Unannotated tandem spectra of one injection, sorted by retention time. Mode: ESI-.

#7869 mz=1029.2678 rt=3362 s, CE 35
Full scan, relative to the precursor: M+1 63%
mass=471.6909;height=2
mass=539.4352;height=5
mass=556.4105;height=2
mass=597.2419;height=4
mass=616.5880;height=8
mass=692.4442;height=4
mass=822.4092;height=3
mass=944.2144;height=2
mass=968.3828;height=4
mass=985.6144;height=10
mass=986.2812;height=100

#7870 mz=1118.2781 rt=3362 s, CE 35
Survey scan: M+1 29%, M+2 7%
mass=522.0917;height=58
mass=744.5131;height=49
mass=749.4711;height=67
mass=811.2340;height=100
mass=844.1486;height=87
mass=927.8480;height=99
mass=1000.4854;height=26
mass=1074.2950;height=46
mass=1086.1799;height=52
mass=1099.4308;height=52
mass=1100.4847;height=67

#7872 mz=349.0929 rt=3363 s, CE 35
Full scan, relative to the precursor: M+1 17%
mass=116.9027;height=8
mass=119.0865;height=12
mass=121.0183;height=3
mass=144.9407;height=100
mass=162.9987;height=44
mass=187.0956;height=5
mass=217.1103;height=3
mass=229.0706;height=2
mass=289.0925;height=5
mass=307.1813;height=5
mass=331.2530;height=3

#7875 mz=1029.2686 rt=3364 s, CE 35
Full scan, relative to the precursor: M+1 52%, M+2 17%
mass=692.4453;height=2
mass=704.2362;height=3
mass=777.9230;height=3
mass=854.1586;height=2
mass=986.0664;height=100
mass=986.7762;height=2
mass=1012.2990;height=6

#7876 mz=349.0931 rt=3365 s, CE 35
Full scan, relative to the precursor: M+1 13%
mass=117.0848;height=8
mass=119.0367;height=14
mass=121.0725;height=3
mass=144.9648;height=100
mass=162.9915;height=47
mass=187.0865;height=5
mass=203.0565;height=2
mass=289.1494;height=6
mass=307.0634;height=7

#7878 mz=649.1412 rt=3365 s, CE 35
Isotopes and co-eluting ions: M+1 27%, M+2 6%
mass=210.2405;height=12
mass=254.1172;height=25
mass=272.0366;height=100
mass=273.1527;height=18
mass=313.1458;height=9
mass=355.3922;height=12
mass=375.2324;height=83
mass=464.1431;height=9
mass=473.2737;height=38
mass=487.2145;height=54
mass=497.3857;height=17
mass=547.3541;height=13
mass=560.9963;height=13
mass=562.6838;height=38
mass=568.8375;height=16
mass=589.3058;height=12
mass=604.4713;height=31
mass=605.3848;height=65
mass=607.3017;height=17
mass=612.6591;height=11
mass=626.8607;height=20
mass=631.2941;height=50

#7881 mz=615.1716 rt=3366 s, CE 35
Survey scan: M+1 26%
mass=307.1506;height=13
mass=313.2386;height=3
mass=325.1155;height=2
mass=349.1667;height=5
mass=389.2216;height=3
mass=425.2160;height=28
mass=427.2825;height=100
mass=451.2233;height=5
mass=469.1592;height=98
mass=471.1368;height=45
mass=509.2222;height=36
mass=513.1601;height=8
mass=553.0822;height=6
mass=555.2833;height=3
mass=571.0955;height=17
mass=597.4053;height=5

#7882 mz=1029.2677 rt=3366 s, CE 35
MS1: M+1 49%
mass=418.2436;height=2
mass=576.3541;height=3
mass=653.7383;height=4
mass=703.5275;height=4
mass=712.8082;height=4
mass=767.3784;height=3
mass=769.1368;height=4
mass=855.2448;height=3
mass=866.8386;height=4
mass=868.3931;height=5
mass=912.6422;height=7
mass=943.5057;height=5
mass=971.6403;height=4
mass=986.2667;height=15
mass=987.2454;height=100
mass=988.7509;height=3
mass=997.2246;height=3
mass=1013.8839;height=5

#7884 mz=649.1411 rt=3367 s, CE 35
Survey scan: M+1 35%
mass=254.1286;height=9
mass=269.2144;height=8
mass=272.1978;height=90
mass=273.1190;height=6
mass=313.1337;height=12
mass=375.1752;height=31
mass=376.4272;height=19
mass=418.7430;height=10
mass=473.7309;height=7
mass=487.2093;height=28
mass=517.4697;height=7
mass=547.3336;height=10
mass=549.3272;height=6
mass=562.9128;height=16
mass=587.4479;height=7
mass=589.4404;height=6
mass=603.7194;height=8
mass=605.2619;height=100
mass=607.0560;height=18
mass=626.5394;height=8
mass=630.2532;height=12
mass=631.4012;height=28

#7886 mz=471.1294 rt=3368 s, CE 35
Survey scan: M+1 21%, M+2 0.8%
mass=145.0214;height=6
mass=162.9836;height=53
mass=307.0664;height=100
mass=427.1672;height=48

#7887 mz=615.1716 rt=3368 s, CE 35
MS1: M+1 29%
mass=307.1467;height=12
mass=313.3102;height=5
mass=339.0744;height=2
mass=349.2097;height=6
mass=425.2463;height=21
mass=427.1398;height=100
mass=451.0913;height=4
mass=469.2178;height=89
mass=471.1539;height=41
mass=509.2064;height=25
mass=513.0168;height=7
mass=553.0282;height=4
mass=555.2796;height=3
mass=571.1964;height=14
mass=597.2328;height=11

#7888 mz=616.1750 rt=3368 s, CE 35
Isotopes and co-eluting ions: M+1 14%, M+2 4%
mass=307.0433;height=7
mass=308.2047;height=7
mass=313.1139;height=3
mass=339.3858;height=3
mass=349.3605;height=4
mass=350.1799;height=5
mass=390.2801;height=2
mass=425.1718;height=10
mass=426.1812;height=16
mass=427.1791;height=27
mass=428.2655;height=100
mass=452.1039;height=6
mass=469.3492;height=33
mass=470.1859;height=78
mass=471.3770;height=15
mass=472.2528;height=34
mass=510.0474;height=33
mass=514.1143;height=6
mass=554.0956;height=5
mass=556.1811;height=6
mass=572.0590;height=15
mass=598.3267;height=8

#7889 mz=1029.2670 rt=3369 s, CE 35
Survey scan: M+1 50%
mass=539.3837;height=2
mass=555.0074;height=6
mass=605.5954;height=3
mass=693.4664;height=3
mass=757.5472;height=4
mass=804.0729;height=2
mass=811.0914;height=7
mass=851.4554;height=2
mass=869.2679;height=8
mass=909.4254;height=8
mass=911.4935;height=10
mass=914.0361;height=4
mass=944.6233;height=6
mass=985.3195;height=5
mass=986.9924;height=100
mass=987.6689;height=22
mass=988.8995;height=4
mass=1011.5685;height=15
mass=1013.3362;height=12

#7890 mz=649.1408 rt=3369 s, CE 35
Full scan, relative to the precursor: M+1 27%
mass=210.2039;height=4
mass=254.0589;height=9
mass=272.1772;height=51
mass=313.3168;height=8
mass=375.4274;height=10
mass=416.3615;height=5
mass=417.1708;height=5
mass=487.2905;height=20
mass=562.7342;height=10
mass=587.2103;height=4
mass=589.2585;height=21
mass=603.1410;height=5
mass=604.5040;height=5
mass=605.2069;height=100
mass=606.3878;height=4
mass=607.1500;height=13
mass=613.2033;height=4
mass=615.3144;height=5
mass=617.3054;height=4
mass=626.6747;height=9
mass=630.3288;height=12
mass=631.3376;height=23

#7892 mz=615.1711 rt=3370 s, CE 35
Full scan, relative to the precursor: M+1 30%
mass=307.2351;height=17
mass=313.2403;height=4
mass=325.0795;height=2
mass=339.1934;height=4
mass=349.1600;height=6
mass=425.1559;height=22
mass=427.2886;height=100
mass=451.0709;height=6
mass=469.1309;height=92
mass=471.1123;height=49
mass=509.1819;height=31
mass=513.0584;height=7
mass=553.0190;height=6
mass=555.3071;height=6
mass=571.2336;height=16
mass=597.2228;height=11

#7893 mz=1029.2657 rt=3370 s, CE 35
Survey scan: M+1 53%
mass=397.1936;height=3
mass=640.4137;height=4
mass=652.4268;height=8
mass=685.2557;height=3
mass=693.3608;height=14
mass=761.2798;height=3
mass=780.8649;height=4
mass=829.2097;height=4
mass=855.3503;height=29
mass=901.0969;height=4
mass=907.3361;height=8
mass=943.3004;height=17
mass=944.6364;height=10
mass=945.5192;height=3
mass=966.7878;height=7
mass=969.1074;height=6
mass=984.6798;height=4
mass=985.4817;height=4
mass=987.2310;height=100
mass=1012.1396;height=5
mass=1013.3326;height=17

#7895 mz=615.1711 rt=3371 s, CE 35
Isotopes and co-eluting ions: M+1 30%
mass=307.2560;height=10
mass=308.1520;height=11
mass=313.0869;height=12
mass=314.2517;height=8
mass=350.2001;height=4
mass=425.1801;height=10
mass=426.2110;height=22
mass=427.3391;height=48
mass=428.1757;height=98
mass=469.1577;height=28
mass=470.2206;height=100
mass=471.0837;height=20
mass=472.1300;height=60
mass=509.4667;height=7
mass=510.2866;height=44
mass=514.2123;height=6
mass=553.9336;height=7
mass=555.2424;height=7
mass=556.2849;height=10
mass=572.2195;height=18
mass=597.3151;height=14
mass=598.2676;height=17

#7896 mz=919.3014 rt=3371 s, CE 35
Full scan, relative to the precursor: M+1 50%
mass=291.1957;height=4
mass=294.7434;height=4
mass=375.2322;height=15
mass=401.2672;height=15
mass=563.2127;height=4
mass=615.1033;height=3
mass=617.0200;height=4
mass=649.2333;height=53
mass=657.3624;height=4
mass=681.2411;height=5
mass=699.1314;height=13
mass=715.2518;height=5
mass=725.1660;height=9
mass=743.2302;height=100
mass=757.0649;height=6
mass=785.1727;height=94
mass=793.2744;height=37
mass=795.3152;height=13
mass=835.3686;height=23
mass=851.3422;height=8
mass=875.3620;height=90
mass=901.2722;height=14

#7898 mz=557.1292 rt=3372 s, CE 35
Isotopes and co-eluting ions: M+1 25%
mass=349.1203;height=4
mass=469.2655;height=2
mass=471.1628;height=6
mass=513.1496;height=100

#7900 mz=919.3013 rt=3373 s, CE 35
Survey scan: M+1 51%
mass=375.1706;height=15
mass=383.2279;height=5
mass=393.3841;height=8
mass=397.0011;height=5
mass=401.1352;height=14
mass=419.3644;height=4
mass=485.2220;height=5
mass=605.3925;height=10
mass=615.0759;height=4
mass=649.1649;height=47
mass=659.1909;height=5
mass=699.2878;height=30
mass=715.3876;height=9
mass=725.3464;height=5
mass=743.4016;height=79
mass=757.3712;height=17
mass=785.2473;height=65
mass=793.1963;height=50
mass=795.3109;height=14
mass=835.3260;height=30
mass=875.3218;height=100
mass=877.4139;height=7

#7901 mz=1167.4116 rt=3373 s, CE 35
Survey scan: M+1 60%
mass=680.3453;height=3
mass=893.7827;height=3
mass=1006.0107;height=4
mass=1021.7688;height=3
mass=1023.3931;height=5
mass=1064.9404;height=6
mass=1079.2935;height=100
mass=1107.4620;height=2
mass=1123.0828;height=6

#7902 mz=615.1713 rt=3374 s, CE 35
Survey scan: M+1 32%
mass=307.1049;height=12
mass=308.0897;height=12
mass=313.1524;height=11
mass=314.2352;height=8
mass=339.0991;height=6
mass=350.2323;height=5
mass=425.0964;height=9
mass=426.0976;height=17
mass=427.1844;height=32
mass=428.1785;height=100
mass=452.1929;height=7
mass=469.1183;height=31
mass=470.2151;height=92
mass=471.3687;height=22
mass=472.1082;height=70
mass=510.3331;height=39
mass=514.1657;height=14
mass=556.3007;height=10
mass=571.6950;height=7
mass=572.3342;height=14
mass=597.2827;height=11
mass=598.2588;height=24

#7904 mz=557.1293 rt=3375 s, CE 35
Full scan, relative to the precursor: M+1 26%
mass=163.0604;height=2
mass=349.2670;height=4
mass=469.3132;height=2
mass=471.1401;height=5
mass=513.0787;height=100

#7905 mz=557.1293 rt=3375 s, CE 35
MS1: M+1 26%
mass=349.2267;height=3
mass=469.3027;height=3
mass=470.9255;height=5
mass=511.0392;height=2
mass=513.0819;height=100
mass=514.0821;height=29

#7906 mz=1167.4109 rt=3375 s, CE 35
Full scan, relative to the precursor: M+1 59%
mass=561.7280;height=2
mass=1006.9706;height=6
mass=1023.5587;height=5
mass=1079.2654;height=100
mass=1104.4344;height=2
mass=1122.1021;height=3
mass=1123.0814;height=3

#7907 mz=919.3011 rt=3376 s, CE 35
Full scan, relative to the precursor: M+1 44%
mass=291.0731;height=7
mass=311.1927;height=4
mass=375.2009;height=12
mass=393.2711;height=5
mass=397.1190;height=6
mass=401.2604;height=24
mass=617.1868;height=6
mass=649.1824;height=62
mass=681.4175;height=5
mass=699.2551;height=19
mass=715.1658;height=8
mass=725.3659;height=6
mass=743.3448;height=89
mass=757.2845;height=26
mass=785.1345;height=100
mass=793.3337;height=33
mass=795.3702;height=5
mass=817.4160;height=4
mass=835.2904;height=32
mass=875.2856;height=100
mass=889.4406;height=9
mass=901.1459;height=12

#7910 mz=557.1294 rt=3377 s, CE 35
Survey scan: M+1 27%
mass=163.0821;height=2
mass=349.2163;height=4
mass=471.2145;height=5
mass=513.0601;height=100

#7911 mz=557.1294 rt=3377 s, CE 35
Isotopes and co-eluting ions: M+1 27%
mass=163.0535;height=2
mass=349.2739;height=4
mass=471.1436;height=3
mass=511.1113;height=2
mass=513.0117;height=100
mass=514.0574;height=32
mass=539.1813;height=3

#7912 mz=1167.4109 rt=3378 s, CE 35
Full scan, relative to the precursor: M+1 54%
mass=989.3367;height=2
mass=1005.2743;height=3
mass=1079.3009;height=100
mass=1123.0200;height=6
mass=1149.0723;height=4

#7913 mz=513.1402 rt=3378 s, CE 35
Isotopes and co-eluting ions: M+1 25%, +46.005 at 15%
mass=163.0708;height=60
mass=187.0175;height=3
mass=325.2353;height=4
mass=349.2125;height=100
mass=367.1476;height=3
mass=409.1592;height=10
mass=469.1826;height=64

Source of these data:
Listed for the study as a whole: Petroselinum crispum, blank sample
Instrument: LTQ-FT (Thermo Fisher Scientific)
Sample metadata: treatment: greenhouse grown; tissue: shoot; organism: Petroselinum crispum; cultivar: Paramount
Dataset: LC-MS analysis of parsley
